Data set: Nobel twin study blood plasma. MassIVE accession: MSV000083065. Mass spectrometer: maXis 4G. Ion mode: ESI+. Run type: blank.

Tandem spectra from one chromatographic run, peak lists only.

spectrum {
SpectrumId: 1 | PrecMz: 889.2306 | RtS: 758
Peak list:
149.0456: 0.20; 167.0560: 0.47
184.0724: 0.21; 225.0449: 0.48
239.0947: 0.57; 266.9998: 0.26
283.9986: 0.52; 285.0074: 0.81
299.0629: 0.69; 355.0731: 1.00
356.0688: 0.42; 359.0315: 0.53
429.0912: 0.71; 430.0892: 0.28
}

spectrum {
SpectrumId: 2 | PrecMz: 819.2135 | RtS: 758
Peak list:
125.0002: 0.07; 184.0741: 1.00
185.0772: 0.28; 186.0780: 0.08
225.0428: 0.14; 239.0948: 0.14
285.0084: 0.12; 299.0636: 0.30
300.0633: 0.10; 301.0594: 0.08
355.0715: 0.43; 356.0699: 0.15
357.0680: 0.15; 815.6950: 0.18
}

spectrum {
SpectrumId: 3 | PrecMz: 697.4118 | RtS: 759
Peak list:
123.1202: 0.06; 137.0561: 0.05
170.0311: 0.06; 173.1278: 0.05
199.0902: 0.06; 225.0457: 0.07
268.9929: 0.07; 285.0129: 0.08
286.0294: 0.07; 302.1744: 0.06
309.1385: 0.05; 338.1957: 0.06
429.0987: 0.06; 697.4140: 1.00
}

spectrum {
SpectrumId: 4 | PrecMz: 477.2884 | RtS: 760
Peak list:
137.0089: 0.17; 171.0149: 0.17
172.0110: 0.10; 217.1204: 0.10
254.0487: 0.11; 309.1059: 0.09
363.1728: 0.09; 365.1639: 0.43
366.1628: 0.11; 421.2359: 0.19
422.2308: 0.20; 461.2636: 0.08
475.4007: 0.15; 477.2838: 1.00
}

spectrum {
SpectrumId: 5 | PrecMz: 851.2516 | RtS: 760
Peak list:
184.0731: 0.54; 223.0678: 0.28
224.0659: 0.24; 267.0001: 0.26
285.0078: 0.24; 299.0626: 0.78
355.0690: 0.78; 356.0721: 0.39
359.0295: 0.31; 371.1020: 0.83
372.1013: 0.34; 373.1013: 0.22
807.9987: 1.00; 809.0065: 0.30
}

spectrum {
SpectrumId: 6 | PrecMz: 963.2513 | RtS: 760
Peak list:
149.0450: 0.36; 167.0555: 0.26
222.0839: 0.32; 225.0434: 0.68
239.0927: 0.52; 281.0510: 0.61
299.0631: 1.00; 301.0650: 0.26
355.0706: 0.61; 359.0291: 0.69
415.0409: 0.26; 429.0964: 0.48
430.0965: 0.32; 503.1029: 0.32
}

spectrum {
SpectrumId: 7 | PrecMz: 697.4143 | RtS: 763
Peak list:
159.1189: 0.06; 167.0658: 0.09
200.9874: 0.06; 207.0326: 0.05
223.0656: 0.06; 267.0404: 0.08
281.0461: 0.04; 282.2776: 0.05
353.1787: 0.05; 429.0921: 0.12
529.3829: 0.06; 651.4093: 0.05
694.6282: 0.06; 697.4162: 1.00
}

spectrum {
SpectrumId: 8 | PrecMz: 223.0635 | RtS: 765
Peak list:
82.9473: 0.17; 96.9375: 0.16
123.0145: 0.26; 132.9528: 0.17
155.9777: 0.47; 156.9806: 0.19
157.9714: 0.14; 176.1384: 0.15
177.9647: 0.16; 179.1536: 0.17
191.0036: 0.23; 200.9726: 1.00
207.0361: 0.17; 223.0627: 0.29
}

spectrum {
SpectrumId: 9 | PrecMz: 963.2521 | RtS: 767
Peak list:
149.0444: 0.22; 167.0541: 0.22
221.0839: 0.23; 225.0432: 0.33
239.0967: 0.61; 299.0616: 1.00
300.0623: 0.32; 355.0691: 0.58
356.0750: 0.20; 359.0281: 0.32
429.0897: 0.71; 430.0882: 0.22
503.1090: 0.37; 504.1100: 0.22
}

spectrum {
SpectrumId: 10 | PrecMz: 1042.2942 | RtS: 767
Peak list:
225.0422: 0.39; 239.0953: 0.36
285.0084: 0.80; 299.0618: 0.86
355.0705: 1.00; 356.0695: 0.58
357.0692: 0.43; 359.0272: 0.61
360.0302: 0.51; 371.1030: 0.91
429.0892: 0.83; 445.1198: 0.39
503.1048: 0.42; 504.1070: 0.47
}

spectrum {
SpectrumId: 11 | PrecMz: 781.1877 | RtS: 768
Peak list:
184.0732: 0.64; 281.0456: 0.09
299.0637: 0.13; 355.0591: 0.05
356.0683: 0.05; 357.0706: 0.09
371.0997: 0.08; 372.0991: 0.06
373.0925: 0.06; 429.0823: 0.05
561.9697: 0.07; 693.9896: 0.23
694.9961: 0.07; 781.1898: 1.00
}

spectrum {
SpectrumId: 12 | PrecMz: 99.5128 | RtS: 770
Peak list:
80.9733: 0.08; 88.0053: 0.76
89.0059: 0.26; 96.9907: 0.14
97.0089: 1.00; 98.0075: 0.20
}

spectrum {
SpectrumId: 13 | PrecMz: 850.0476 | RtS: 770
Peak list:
149.0456: 0.06; 184.0753: 0.24
339.9420: 0.05; 355.0698: 0.19
371.1035: 0.10; 388.9813: 0.06
445.1181: 0.07; 446.1238: 0.07
520.1316: 0.06; 675.9963: 0.08
807.9995: 1.00; 809.0034: 0.25
847.6452: 0.05; 850.0482: 0.22
}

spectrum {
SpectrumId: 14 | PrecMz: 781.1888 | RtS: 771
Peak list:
125.0018: 0.08; 184.0734: 0.64
207.0352: 0.05; 225.0408: 0.06
281.0527: 0.08; 299.0663: 0.09
300.0654: 0.06; 301.0587: 0.07
355.0691: 0.11; 356.0674: 0.07
371.1032: 0.06; 693.9886: 0.16
736.0406: 0.09; 781.1896: 1.00
}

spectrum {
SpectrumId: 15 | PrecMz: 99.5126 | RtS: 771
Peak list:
79.9993: 0.20; 83.9633: 0.16
83.9981: 0.17; 84.0803: 0.04
88.0045: 0.72; 89.0021: 0.08
97.0093: 1.00; 97.8945: 0.04
98.0063: 0.44
}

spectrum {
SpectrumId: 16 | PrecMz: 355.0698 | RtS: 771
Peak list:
91.0582: 0.25; 111.0796: 0.21
181.1235: 0.15; 221.0229: 0.15
226.8574: 0.15; 250.9633: 0.25
265.1688: 0.18; 267.1371: 0.15
285.0155: 0.45; 286.0128: 0.16
338.3456: 0.19; 353.1874: 0.22
353.3139: 0.23; 355.0688: 1.00
}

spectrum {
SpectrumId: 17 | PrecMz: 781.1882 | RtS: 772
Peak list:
125.0000: 0.07; 184.0745: 0.35
225.0435: 0.09; 225.9268: 0.05
226.0486: 0.06; 268.0044: 0.05
355.0734: 0.06; 356.0670: 0.07
371.1011: 0.07; 372.1072: 0.09
373.0972: 0.07; 693.9890: 0.22
736.0292: 0.05; 781.1886: 1.00
}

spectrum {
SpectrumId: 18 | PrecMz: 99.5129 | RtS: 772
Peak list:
78.9987: 0.29; 80.0000: 0.10
83.9982: 0.10; 88.0057: 0.50
97.0101: 1.00; 98.0070: 0.25
}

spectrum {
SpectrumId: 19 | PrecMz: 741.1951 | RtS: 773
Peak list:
149.0455: 0.21; 167.0553: 0.22
225.0434: 0.21; 239.0956: 0.17
281.0525: 0.29; 299.0625: 1.00
300.0616: 0.26; 301.0612: 0.15
355.0709: 0.20; 359.0299: 0.31
415.0357: 0.17; 429.0900: 0.26
503.1087: 0.29; 504.1085: 0.19
}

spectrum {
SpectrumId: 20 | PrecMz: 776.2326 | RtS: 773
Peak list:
184.0746: 0.60; 223.0637: 0.34
225.0424: 0.27; 281.0509: 0.24
285.0134: 0.39; 299.0627: 0.81
300.0621: 0.25; 355.0706: 0.55
356.0651: 0.25; 359.0284: 0.38
371.1041: 0.46; 445.1248: 0.55
693.9930: 1.00; 736.0366: 0.28
}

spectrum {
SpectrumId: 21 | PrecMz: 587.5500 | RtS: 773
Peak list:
87.0448: 0.03; 117.0961: 0.03
152.9482: 0.03; 178.1328: 0.04
181.9535: 0.03; 198.0850: 0.03
323.1458: 0.03; 383.1980: 0.03
393.2531: 0.04; 432.2913: 0.04
503.4302: 0.03; 537.5272: 0.03
558.0276: 0.03; 587.5532: 1.00
}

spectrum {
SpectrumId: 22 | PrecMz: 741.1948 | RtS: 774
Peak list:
149.0451: 0.28; 167.0557: 0.26
225.0431: 0.28; 239.0944: 0.24
281.0523: 0.28; 285.0087: 0.13
299.0627: 1.00; 300.0643: 0.26
301.0586: 0.19; 355.0714: 0.22
359.0279: 0.37; 415.0349: 0.16
429.0895: 0.29; 503.1104: 0.33
}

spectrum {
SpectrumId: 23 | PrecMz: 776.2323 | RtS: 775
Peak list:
184.0763: 0.72; 207.0320: 0.33
223.0627: 0.43; 225.0410: 0.32
266.9995: 0.45; 281.0522: 0.27
285.0108: 0.32; 299.0625: 0.63
355.0715: 0.47; 356.0709: 0.37
359.0253: 0.27; 371.1045: 1.00
372.1010: 0.28; 693.9896: 0.37
}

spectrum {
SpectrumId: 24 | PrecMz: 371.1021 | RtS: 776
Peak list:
91.0576: 0.24; 250.9651: 0.09
266.9977: 0.24; 268.0074: 0.09
268.9811: 0.07; 285.0135: 0.39
286.0131: 0.08; 287.0098: 0.13
299.0710: 0.06; 338.2615: 0.08
355.0709: 1.00; 356.0748: 0.23
357.0686: 0.09; 369.1965: 0.07
}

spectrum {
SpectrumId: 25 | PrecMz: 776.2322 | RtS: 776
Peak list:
184.0741: 0.51; 223.0645: 0.32
225.0428: 0.24; 266.9992: 0.20
281.0542: 0.23; 285.0108: 0.26
299.0626: 0.45; 355.0701: 0.38
359.0299: 0.26; 371.1029: 1.00
372.1037: 0.31; 445.1236: 0.32
693.9898: 0.51; 736.0383: 0.20
}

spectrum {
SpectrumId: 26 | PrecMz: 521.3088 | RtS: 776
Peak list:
149.0484: 0.08; 167.0560: 0.07
207.0337: 0.16; 223.0644: 0.46
224.0674: 0.15; 225.0420: 0.37
226.0441: 0.07; 265.0157: 0.09
281.0501: 0.12; 299.0641: 0.36
300.0595: 0.19; 301.0594: 0.13
416.0363: 0.08; 521.3108: 1.00
}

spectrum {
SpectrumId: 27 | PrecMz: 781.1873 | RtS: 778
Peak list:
184.0738: 0.12; 223.0647: 0.04
225.0435: 0.03; 299.0595: 0.04
300.0623: 0.04; 355.0674: 0.05
356.0733: 0.05; 359.0276: 0.04
371.1029: 0.07; 372.1035: 0.05
446.1204: 0.03; 447.1154: 0.05
693.9878: 0.05; 781.1879: 1.00
}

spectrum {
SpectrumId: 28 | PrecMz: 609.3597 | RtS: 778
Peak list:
83.0855: 0.06; 123.0431: 0.05
155.0310: 0.04; 169.0753: 0.05
224.0693: 0.04; 281.0612: 0.05
285.0043: 0.06; 299.0605: 0.04
355.0709: 0.12; 356.0782: 0.06
360.0361: 0.05; 371.1014: 0.13
431.3109: 0.04; 609.3623: 1.00
}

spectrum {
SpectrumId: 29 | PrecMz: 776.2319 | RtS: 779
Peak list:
207.0335: 0.24; 223.0637: 0.36
225.0443: 0.27; 266.9984: 0.22
281.0489: 0.27; 285.0106: 0.50
299.0623: 0.52; 355.0706: 0.67
356.0726: 0.23; 359.0281: 0.26
371.1032: 1.00; 372.1018: 0.32
445.1186: 0.24; 693.9916: 0.21
}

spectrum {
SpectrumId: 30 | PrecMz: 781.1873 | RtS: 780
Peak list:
184.0740: 0.16; 224.0626: 0.03
225.0429: 0.03; 285.0093: 0.05
299.0626: 0.07; 355.0728: 0.03
356.0725: 0.03; 357.0685: 0.03
371.1007: 0.05; 372.1021: 0.05
373.0938: 0.04; 447.1200: 0.04
693.9824: 0.05; 781.1875: 1.00
}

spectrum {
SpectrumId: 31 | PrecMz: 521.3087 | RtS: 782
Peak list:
167.0552: 0.26; 207.0320: 0.21
223.0632: 0.47; 224.0664: 0.15
225.0422: 0.54; 226.0429: 0.13
227.0206: 0.12; 227.0423: 0.15
267.0002: 0.12; 281.0528: 0.12
299.0633: 0.73; 300.0644: 0.19
301.0607: 0.15; 521.3082: 1.00
}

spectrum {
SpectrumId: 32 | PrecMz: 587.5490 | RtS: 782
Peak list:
111.0449: 0.02; 123.0817: 0.03
140.1025: 0.02; 184.0724: 0.02
207.1073: 0.02; 225.0344: 0.02
263.1687: 0.03; 285.0118: 0.02
300.0592: 0.02; 303.2299: 0.02
356.3075: 0.02; 447.2569: 0.03
585.2200: 0.02; 587.5493: 1.00
}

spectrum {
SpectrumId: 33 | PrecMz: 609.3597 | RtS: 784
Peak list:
140.0842: 0.04; 151.0230: 0.05
197.0852: 0.06; 225.0415: 0.06
281.0593: 0.07; 303.0179: 0.06
310.3105: 0.06; 355.0772: 0.07
359.0053: 0.05; 371.0995: 0.05
375.1700: 0.05; 497.2724: 0.05
563.3660: 0.04; 609.3580: 1.00
}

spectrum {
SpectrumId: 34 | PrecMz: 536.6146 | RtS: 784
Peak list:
207.0347: 0.22; 209.0094: 0.08
223.0639: 0.57; 224.0663: 0.18
225.0418: 0.46; 227.0271: 0.12
281.0533: 0.08; 282.2766: 0.25
284.3301: 0.07; 285.0075: 0.08
299.0651: 0.14; 355.0730: 0.09
371.1024: 0.13; 536.6169: 1.00
}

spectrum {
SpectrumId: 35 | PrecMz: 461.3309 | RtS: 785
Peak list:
193.0195: 0.16; 207.0314: 0.38
209.0113: 0.49; 211.0299: 0.88
223.0654: 0.37; 225.0438: 0.90
226.0466: 0.20; 227.0217: 0.80
228.0229: 0.22; 229.0181: 0.15
299.0634: 0.24; 301.0590: 0.21
459.4256: 0.18; 461.3287: 1.00
}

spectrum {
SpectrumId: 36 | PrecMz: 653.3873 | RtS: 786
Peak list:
167.0571: 0.05; 171.0180: 0.04
184.9494: 0.03; 299.0594: 0.04
317.1342: 0.03; 337.1205: 0.03
355.0847: 0.03; 367.1506: 0.04
375.1730: 0.04; 449.3210: 0.04
460.9402: 0.03; 607.3777: 0.05
651.5718: 0.04; 653.3908: 1.00
}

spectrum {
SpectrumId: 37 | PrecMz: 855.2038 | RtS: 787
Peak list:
149.0491: 0.20; 184.0733: 0.34
227.0189: 0.14; 266.9969: 0.18
299.0621: 0.25; 300.0601: 0.22
355.0694: 0.32; 356.0679: 0.20
371.1027: 0.26; 373.0970: 0.14
809.0102: 0.17; 851.2718: 0.13
853.2399: 0.13; 855.2092: 1.00
}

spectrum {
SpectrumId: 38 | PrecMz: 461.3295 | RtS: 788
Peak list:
149.0450: 0.14; 191.0109: 0.15
193.0209: 0.32; 207.0295: 0.19
209.0143: 0.45; 211.0281: 0.42
212.0257: 0.11; 225.0445: 1.00
226.0424: 0.23; 227.0286: 0.53
228.0259: 0.14; 299.0630: 0.30
459.2484: 0.12; 461.3333: 0.53
}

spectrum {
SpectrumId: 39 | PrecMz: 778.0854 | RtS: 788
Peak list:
75.0265: 0.04; 184.0762: 0.12
237.1465: 0.05; 243.9413: 0.04
248.9136: 0.04; 286.0067: 0.05
347.9907: 0.04; 356.0749: 0.05
561.9778: 0.05; 693.9944: 1.00
694.9942: 0.14; 695.9989: 0.04
736.0452: 0.04
}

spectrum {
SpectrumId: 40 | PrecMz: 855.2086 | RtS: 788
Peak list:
167.0558: 0.13; 184.0754: 0.57
225.0489: 0.13; 268.0011: 0.16
282.0509: 0.18; 285.0130: 0.20
300.0666: 0.16; 355.0709: 0.16
371.1083: 0.13; 465.2849: 0.13
809.0014: 0.28; 810.0009: 0.14
853.1836: 0.19; 855.2078: 1.00
}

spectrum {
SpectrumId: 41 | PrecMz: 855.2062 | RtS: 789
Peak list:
149.0454: 0.14; 184.0708: 0.19
223.0657: 0.10; 225.0412: 0.10
281.0573: 0.11; 286.0246: 0.10
299.0585: 0.24; 355.0687: 0.12
356.0685: 0.18; 357.0696: 0.20
373.0934: 0.14; 809.0159: 0.26
852.2488: 0.15; 855.2071: 1.00
}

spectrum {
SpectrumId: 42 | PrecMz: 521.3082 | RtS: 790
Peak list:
167.0530: 0.09; 207.0323: 0.17
209.0101: 0.06; 211.0294: 0.07
223.0627: 0.27; 224.0647: 0.15
225.0434: 0.27; 226.0450: 0.06
299.0607: 0.28; 300.0643: 0.07
415.0417: 0.06; 476.4085: 0.06
503.1126: 0.06; 521.3121: 1.00
}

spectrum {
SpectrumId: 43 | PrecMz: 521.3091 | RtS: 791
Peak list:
147.0668: 0.14; 149.0451: 0.11
207.0340: 0.20; 223.0627: 0.42
224.0647: 0.15; 225.0450: 0.47
226.0433: 0.08; 227.0257: 0.11
281.0473: 0.19; 283.0259: 0.09
299.0635: 0.54; 301.0609: 0.10
344.9847: 0.14; 521.3074: 1.00
}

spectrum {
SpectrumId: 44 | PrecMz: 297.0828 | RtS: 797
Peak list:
123.1176: 0.69; 133.1040: 0.65
181.0761: 0.51; 208.0396: 0.63
210.0581: 0.51; 249.9918: 0.57
253.1531: 0.53; 256.2690: 0.68
265.0210: 1.00; 266.9958: 0.57
268.0086: 0.75; 281.0757: 0.59
283.0396: 0.93; 295.1552: 0.71
}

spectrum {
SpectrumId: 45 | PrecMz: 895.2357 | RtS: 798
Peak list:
149.0450: 0.37; 225.0436: 0.63
239.0969: 0.87; 299.0616: 0.73
300.0626: 0.47; 301.0610: 0.48
355.0702: 1.00; 356.0698: 0.58
357.0698: 0.81; 361.0275: 0.45
429.0898: 0.57; 430.0884: 0.66
431.0863: 0.88; 432.0910: 0.39
}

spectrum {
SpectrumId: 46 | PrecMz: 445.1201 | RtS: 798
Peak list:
167.0594: 0.18; 181.0909: 0.13
223.0666: 0.31; 225.0420: 0.36
227.0470: 0.20; 281.0548: 0.13
324.9843: 0.22; 342.9955: 0.17
359.0293: 1.00; 360.0313: 0.30
361.0423: 0.14; 429.0899: 0.55
430.0894: 0.25; 443.2884: 0.33
}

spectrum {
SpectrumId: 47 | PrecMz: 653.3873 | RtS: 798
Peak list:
171.0158: 0.05; 205.0562: 0.03
214.0549: 0.03; 250.1818: 0.04
288.1020: 0.03; 315.1345: 0.04
355.0728: 0.04; 407.2917: 0.06
419.1930: 0.03; 593.2661: 0.03
597.5178: 0.04; 599.2933: 0.03
628.3837: 0.03; 653.3878: 1.00
}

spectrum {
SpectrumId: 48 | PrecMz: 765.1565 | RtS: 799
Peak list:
184.0729: 0.34; 223.0692: 0.06
225.0404: 0.17; 281.0469: 0.07
299.0651: 0.12; 302.0549: 0.07
355.0783: 0.07; 357.0703: 0.05
371.1088: 0.06; 372.0939: 0.06
373.0768: 0.07; 429.0848: 0.08
431.0932: 0.08; 765.1586: 1.00
}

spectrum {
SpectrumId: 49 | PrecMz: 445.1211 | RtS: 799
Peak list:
125.0008: 0.20; 223.0618: 0.21
225.0395: 0.42; 226.0488: 0.19
227.0225: 0.19; 337.0451: 0.29
359.0317: 1.00; 360.0341: 0.49
361.0279: 0.31; 429.0877: 0.57
430.0844: 0.40; 431.0893: 0.21
443.2953: 0.44; 445.1166: 0.24
}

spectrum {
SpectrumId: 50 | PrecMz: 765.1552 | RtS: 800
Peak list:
184.0738: 0.26; 207.0297: 0.05
224.0650: 0.04; 225.0408: 0.09
225.0597: 0.07; 285.0125: 0.09
299.0604: 0.05; 300.0642: 0.07
301.0597: 0.06; 355.0661: 0.04
356.0720: 0.09; 359.0308: 0.08
372.1001: 0.05; 765.1566: 1.00
}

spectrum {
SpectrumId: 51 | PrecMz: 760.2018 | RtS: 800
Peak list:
184.0736: 1.00; 207.0334: 0.20
223.0670: 0.41; 225.0434: 0.40
267.0007: 0.22; 285.0100: 0.20
297.0814: 0.21; 299.0630: 0.40
355.0721: 0.35; 371.1018: 0.70
372.1087: 0.29; 373.0989: 0.18
429.0914: 0.22; 430.0848: 0.17
}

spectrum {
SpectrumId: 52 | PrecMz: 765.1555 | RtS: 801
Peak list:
184.0738: 0.13; 223.0634: 0.04
224.0700: 0.03; 225.0419: 0.07
267.0003: 0.03; 268.0029: 0.05
300.0656: 0.04; 355.0677: 0.06
356.0705: 0.07; 371.1052: 0.08
372.1058: 0.05; 373.0974: 0.11
431.0882: 0.04; 765.1558: 1.00
}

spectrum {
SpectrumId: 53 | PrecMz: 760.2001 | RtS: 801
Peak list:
184.0748: 1.00; 223.0652: 0.38
225.0455: 0.37; 281.0518: 0.12
283.0284: 0.15; 285.0092: 0.25
299.0621: 0.45; 300.0635: 0.18
355.0696: 0.37; 371.1017: 0.70
372.1031: 0.27; 373.1004: 0.16
429.0902: 0.12; 760.2066: 0.16
}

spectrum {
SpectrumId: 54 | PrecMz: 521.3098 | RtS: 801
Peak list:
149.0454: 0.10; 167.0535: 0.12
207.0358: 0.10; 223.0651: 0.19
225.0424: 0.22; 227.0249: 0.10
299.0648: 0.36; 300.0618: 0.11
301.0634: 0.10; 344.9793: 0.14
415.0364: 0.11; 461.3194: 0.09
518.4515: 0.10; 521.3094: 1.00
}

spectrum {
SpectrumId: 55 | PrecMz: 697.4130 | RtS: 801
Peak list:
163.1049: 0.03; 179.1024: 0.04
190.9033: 0.10; 251.1244: 0.04
271.1507: 0.05; 351.1701: 0.04
362.9373: 0.03; 398.3347: 0.04
526.2866: 0.04; 563.5489: 0.04
695.2941: 0.04; 695.3402: 0.04
695.4576: 0.04; 697.4127: 1.00
}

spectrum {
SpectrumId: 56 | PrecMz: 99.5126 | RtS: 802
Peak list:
81.0680: 0.09; 88.0038: 0.83
88.0908: 0.12; 97.0105: 1.00
98.0049: 0.11
}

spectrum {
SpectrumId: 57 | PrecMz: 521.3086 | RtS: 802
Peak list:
167.0552: 0.14; 190.9035: 0.09
223.0675: 0.26; 225.0412: 0.18
226.0426: 0.10; 227.0323: 0.09
266.9988: 0.07; 281.0497: 0.13
283.0349: 0.09; 299.0643: 0.35
300.0629: 0.11; 461.3303: 0.09
477.4123: 0.10; 521.3090: 1.00
}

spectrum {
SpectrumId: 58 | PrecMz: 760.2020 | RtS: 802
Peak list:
124.9993: 0.12; 184.0751: 1.00
207.0314: 0.16; 223.0631: 0.43
225.0418: 0.25; 266.9985: 0.09
281.0512: 0.21; 285.0074: 0.10
299.0562: 0.14; 355.0706: 0.19
359.0263: 0.10; 371.0992: 0.52
372.1059: 0.30; 373.1159: 0.17
}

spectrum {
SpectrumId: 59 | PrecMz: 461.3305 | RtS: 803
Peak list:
190.9998: 0.07; 193.0174: 0.19
207.0328: 0.27; 209.0110: 0.16
211.0274: 0.37; 212.0303: 0.08
223.0640: 0.08; 225.0433: 0.52
226.0433: 0.13; 227.0217: 0.33
228.0244: 0.10; 299.0612: 0.09
371.1093: 0.06; 461.3311: 1.00
}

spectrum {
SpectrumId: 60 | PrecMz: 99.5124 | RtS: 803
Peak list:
78.9986: 0.42; 88.0037: 1.00
93.0022: 0.13; 97.0106: 0.82
}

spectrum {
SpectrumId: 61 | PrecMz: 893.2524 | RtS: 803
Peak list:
225.0453: 0.25; 239.0962: 0.22
266.9995: 0.19; 281.0486: 0.33
285.0100: 0.23; 299.0630: 0.58
300.0598: 0.19; 355.0690: 1.00
356.0721: 0.41; 357.0670: 0.31
359.0257: 0.21; 371.1039: 0.32
429.0858: 0.26; 430.0938: 0.21
}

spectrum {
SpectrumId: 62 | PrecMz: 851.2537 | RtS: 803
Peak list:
223.0636: 0.21; 225.0468: 0.19
245.9379: 0.17; 267.0020: 0.18
285.0079: 0.24; 299.0603: 0.39
301.0597: 0.16; 355.0696: 0.67
356.0735: 0.30; 357.0695: 0.19
359.0302: 0.23; 371.1047: 0.45
808.0019: 1.00; 809.0084: 0.25
}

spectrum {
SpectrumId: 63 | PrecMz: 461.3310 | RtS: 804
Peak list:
191.0039: 0.10; 193.0172: 0.31
194.0177: 0.09; 195.0097: 0.08
207.0306: 0.12; 209.0125: 0.26
211.0282: 0.43; 212.0235: 0.14
225.0430: 0.62; 226.0407: 0.14
227.0235: 0.60; 228.9994: 0.08
299.0503: 0.09; 461.3328: 1.00
}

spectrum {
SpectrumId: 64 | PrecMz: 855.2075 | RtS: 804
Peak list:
184.0724: 0.14; 207.0357: 0.12
223.0673: 0.12; 225.0430: 0.14
285.0135: 0.12; 300.0599: 0.15
355.0680: 0.19; 356.0729: 0.27
357.0685: 0.11; 360.0282: 0.14
371.1036: 0.13; 373.1054: 0.12
809.0092: 0.11; 855.2057: 1.00
}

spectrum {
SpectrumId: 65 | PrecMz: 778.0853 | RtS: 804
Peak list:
162.9044: 0.08; 184.0735: 0.26
235.9758: 0.06; 266.9889: 0.07
285.0145: 0.08; 297.9340: 0.10
317.9380: 0.10; 347.9818: 0.08
371.1083: 0.07; 429.9485: 0.10
693.9888: 1.00; 694.9929: 0.35
736.0362: 0.51; 737.0659: 0.10
}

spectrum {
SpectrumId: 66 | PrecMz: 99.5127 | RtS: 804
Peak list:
78.9991: 0.33; 88.0048: 0.31
89.0037: 0.12; 97.0101: 1.00
98.0098: 0.29
}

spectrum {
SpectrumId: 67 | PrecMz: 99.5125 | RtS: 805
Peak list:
78.9991: 0.13; 83.9971: 0.14
88.0052: 0.25; 89.0038: 0.14
97.0099: 1.00; 97.0779: 0.11
98.0077: 0.28
}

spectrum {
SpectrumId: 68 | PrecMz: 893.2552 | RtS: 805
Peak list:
167.0566: 0.35; 223.0645: 0.36
225.0431: 0.35; 239.0955: 0.35
285.0105: 0.36; 299.0634: 0.52
300.0631: 0.34; 355.0702: 1.00
356.0706: 0.34; 359.0328: 0.46
371.1020: 0.35; 372.1004: 0.29
429.0854: 0.29; 430.0890: 0.36
}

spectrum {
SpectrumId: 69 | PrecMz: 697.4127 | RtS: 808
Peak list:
137.0523: 0.05; 140.0420: 0.05
213.0273: 0.05; 225.0444: 0.07
235.1277: 0.05; 275.0625: 0.06
279.1230: 0.06; 299.0647: 0.05
366.1144: 0.05; 429.1757: 0.06
463.2153: 0.05; 491.2753: 0.05
641.1149: 0.06; 697.4110: 1.00
}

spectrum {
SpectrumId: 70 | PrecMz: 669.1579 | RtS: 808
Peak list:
207.0332: 0.22; 223.0630: 0.35
225.0448: 0.79; 281.0496: 0.29
285.0110: 0.37; 297.0835: 0.39
299.0641: 1.00; 300.0646: 0.21
355.0712: 0.74; 356.0768: 0.52
359.0272: 0.27; 371.1060: 0.72
373.0806: 0.26; 429.0877: 0.32
}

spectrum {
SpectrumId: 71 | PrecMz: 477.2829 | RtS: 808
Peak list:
121.0131: 0.06; 152.0623: 0.05
175.1185: 0.05; 188.0533: 0.05
190.9046: 0.04; 203.1832: 0.05
213.0259: 0.05; 251.0435: 0.06
309.1061: 0.04; 363.1760: 0.10
373.1641: 0.04; 375.2027: 0.05
475.3999: 0.18; 477.2848: 1.00
}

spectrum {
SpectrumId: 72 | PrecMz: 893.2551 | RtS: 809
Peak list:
149.0459: 0.27; 223.0641: 0.34
225.0444: 0.30; 239.0958: 0.28
285.0100: 0.39; 299.0631: 0.62
300.0619: 0.24; 355.0705: 1.00
356.0731: 0.54; 359.0270: 0.54
371.1019: 0.52; 372.1022: 0.25
429.0905: 0.27; 445.1195: 0.40
}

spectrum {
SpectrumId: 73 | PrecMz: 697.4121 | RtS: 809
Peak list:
123.0308: 0.05; 131.0717: 0.03
190.9053: 0.03; 227.0203: 0.03
250.9642: 0.03; 272.1501: 0.04
279.1683: 0.03; 317.1391: 0.04
461.3357: 0.05; 599.0474: 0.03
605.1652: 0.03; 695.1608: 0.04
695.5387: 0.04; 697.4135: 1.00
}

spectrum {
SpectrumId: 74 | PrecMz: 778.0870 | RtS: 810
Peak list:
184.0727: 0.26; 225.9259: 0.11
226.0641: 0.07; 244.9216: 0.08
276.9734: 0.09; 355.0743: 0.07
371.1017: 0.07; 561.9748: 0.10
693.8194: 0.07; 693.9952: 1.00
694.9902: 0.12; 736.0397: 0.32
775.6418: 0.11; 776.5020: 0.07
}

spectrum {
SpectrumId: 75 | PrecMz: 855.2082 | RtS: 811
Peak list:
184.0725: 0.19; 223.0742: 0.13
225.0417: 0.14; 266.9970: 0.18
286.0075: 0.15; 341.0209: 0.12
355.0709: 0.14; 356.0724: 0.12
358.0730: 0.13; 371.1096: 0.15
373.1010: 0.13; 445.1227: 0.16
447.1204: 0.12; 855.2067: 1.00
}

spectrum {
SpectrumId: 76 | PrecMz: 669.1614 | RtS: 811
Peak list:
223.0640: 0.30; 225.0443: 0.36
266.9997: 0.29; 285.0112: 0.36
297.0840: 0.38; 299.0619: 0.51
301.0594: 0.14; 355.0728: 1.00
356.0701: 0.20; 357.0678: 0.35
359.0291: 0.24; 360.0281: 0.15
371.1026: 0.49; 429.0903: 0.35
}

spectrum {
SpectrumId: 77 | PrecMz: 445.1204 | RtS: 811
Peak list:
149.0479: 0.20; 151.0404: 0.25
155.1042: 0.29; 207.0372: 0.25
209.0100: 0.32; 223.0639: 0.44
225.0455: 0.70; 358.9934: 0.19
359.0315: 0.59; 360.0301: 0.63
429.0910: 1.00; 430.0999: 0.19
431.0814: 0.20; 443.2981: 0.19
}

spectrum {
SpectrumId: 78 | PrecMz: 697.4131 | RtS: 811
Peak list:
97.0684: 0.05; 137.0981: 0.04
199.0586: 0.06; 283.0249: 0.05
283.0931: 0.04; 283.2861: 0.04
299.0634: 0.06; 356.0737: 0.03
401.8590: 0.05; 431.2169: 0.04
463.2115: 0.04; 695.3219: 0.04
695.5547: 0.04; 697.4145: 1.00
}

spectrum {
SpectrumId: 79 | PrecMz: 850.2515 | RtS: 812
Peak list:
184.0736: 0.16; 223.0632: 0.19
225.0435: 0.36; 285.0082: 0.42
299.0606: 0.40; 300.0593: 0.17
355.0716: 0.49; 356.0743: 0.18
359.0269: 0.28; 371.1016: 0.67
372.1054: 0.30; 445.1193: 0.28
446.1185: 0.16; 807.9993: 1.00
}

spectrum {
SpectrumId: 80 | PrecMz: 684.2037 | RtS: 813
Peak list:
147.0655: 0.25; 149.0457: 0.55
167.0556: 0.24; 223.0644: 0.23
225.0440: 0.70; 239.0962: 0.71
285.0094: 0.35; 299.0590: 0.30
341.0186: 0.27; 355.0681: 0.49
359.0298: 1.00; 429.0891: 0.88
430.0898: 0.35; 684.2005: 0.61
}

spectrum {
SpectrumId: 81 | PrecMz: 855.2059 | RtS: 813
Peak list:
223.0651: 0.12; 225.0399: 0.08
285.0153: 0.07; 299.0613: 0.19
355.0679: 0.12; 356.0795: 0.12
357.0673: 0.16; 371.1013: 0.22
372.1004: 0.15; 373.0964: 0.19
445.1200: 0.11; 447.1175: 0.10
809.0013: 0.08; 855.2060: 1.00
}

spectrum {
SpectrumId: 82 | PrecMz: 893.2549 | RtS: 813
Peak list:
149.0449: 0.22; 223.0646: 0.22
225.0431: 0.42; 266.9982: 0.28
281.0506: 0.23; 285.0112: 0.43
299.0629: 0.60; 355.0709: 1.00
356.0726: 0.48; 359.0296: 0.52
371.1013: 0.33; 429.0886: 0.46
430.0922: 0.25; 445.1183: 0.22
}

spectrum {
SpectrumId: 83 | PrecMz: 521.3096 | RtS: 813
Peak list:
149.0454: 0.09; 167.0570: 0.10
169.0514: 0.05; 171.0156: 0.06
223.0639: 0.08; 225.0426: 0.12
265.0203: 0.07; 281.0531: 0.10
299.0629: 0.61; 300.0635: 0.26
344.9722: 0.06; 415.0392: 0.10
504.1111: 0.06; 521.3104: 1.00
}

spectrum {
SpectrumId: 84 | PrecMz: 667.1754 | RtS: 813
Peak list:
167.0583: 0.25; 225.0468: 0.43
239.0967: 0.52; 281.0485: 0.57
285.0082: 0.52; 297.0862: 0.26
299.0611: 0.85; 300.0627: 0.33
355.0701: 1.00; 356.0691: 0.39
357.0745: 0.24; 359.0268: 0.37
371.0994: 0.42; 429.0878: 0.48
}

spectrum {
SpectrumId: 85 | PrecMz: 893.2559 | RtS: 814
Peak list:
167.0561: 0.21; 223.0629: 0.26
225.0421: 0.31; 239.0965: 0.24
285.0114: 0.38; 299.0599: 0.56
355.0706: 1.00; 356.0729: 0.49
359.0283: 0.38; 371.1001: 0.41
429.0906: 0.27; 430.0897: 0.20
445.1198: 0.33; 446.1240: 0.25
}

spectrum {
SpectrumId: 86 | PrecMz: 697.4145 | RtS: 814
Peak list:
138.0649: 0.04; 190.9028: 0.06
193.0127: 0.04; 199.0593: 0.07
227.0295: 0.04; 283.0367: 0.04
285.0320: 0.04; 297.0934: 0.04
371.1771: 0.05; 405.3293: 0.05
647.5610: 0.04; 655.0667: 0.04
695.5404: 0.05; 697.4149: 1.00
}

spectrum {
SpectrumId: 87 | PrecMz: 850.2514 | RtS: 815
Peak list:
223.0634: 0.24; 225.0426: 0.36
281.0539: 0.27; 285.0093: 0.46
299.0619: 0.62; 355.0693: 0.75
356.0708: 0.36; 357.0683: 0.20
359.0291: 0.26; 371.1009: 1.00
372.1031: 0.31; 373.1041: 0.22
445.1218: 0.46; 808.0021: 0.37
}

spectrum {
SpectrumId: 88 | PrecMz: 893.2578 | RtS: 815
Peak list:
223.0627: 0.32; 225.0436: 0.41
239.0955: 0.27; 266.9980: 0.26
281.0525: 0.22; 285.0101: 0.41
299.0621: 0.53; 355.0692: 1.00
356.0741: 0.45; 357.0659: 0.31
359.0291: 0.39; 371.1026: 0.56
429.0881: 0.26; 445.1186: 0.24
}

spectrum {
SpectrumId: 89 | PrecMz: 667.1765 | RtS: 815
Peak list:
167.0541: 0.36; 225.0435: 0.75
239.0976: 0.44; 267.0012: 0.32
281.0478: 0.41; 299.0604: 0.43
355.0690: 1.00; 356.0729: 0.45
357.0683: 0.30; 359.0309: 0.94
371.1015: 0.72; 429.0886: 1.00
430.0928: 0.70; 431.0877: 0.49
}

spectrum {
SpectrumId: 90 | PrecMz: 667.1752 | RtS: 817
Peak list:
149.0485: 0.27; 167.0541: 0.40
225.0432: 0.34; 239.0925: 0.55
267.0017: 0.34; 285.0064: 0.47
297.0864: 0.36; 299.0645: 0.74
355.0698: 0.68; 359.0276: 0.95
371.1046: 0.30; 429.0940: 1.00
430.0894: 0.64; 495.2695: 0.33
}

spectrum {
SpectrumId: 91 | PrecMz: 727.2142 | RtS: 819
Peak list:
149.0451: 0.24; 167.0572: 0.23
225.0449: 0.40; 239.0956: 0.35
285.0128: 0.21; 299.0630: 0.24
341.0222: 0.17; 355.0705: 0.42
356.0736: 0.26; 359.0280: 0.62
360.0310: 0.20; 429.0892: 1.00
430.0903: 0.48; 431.0935: 0.30
}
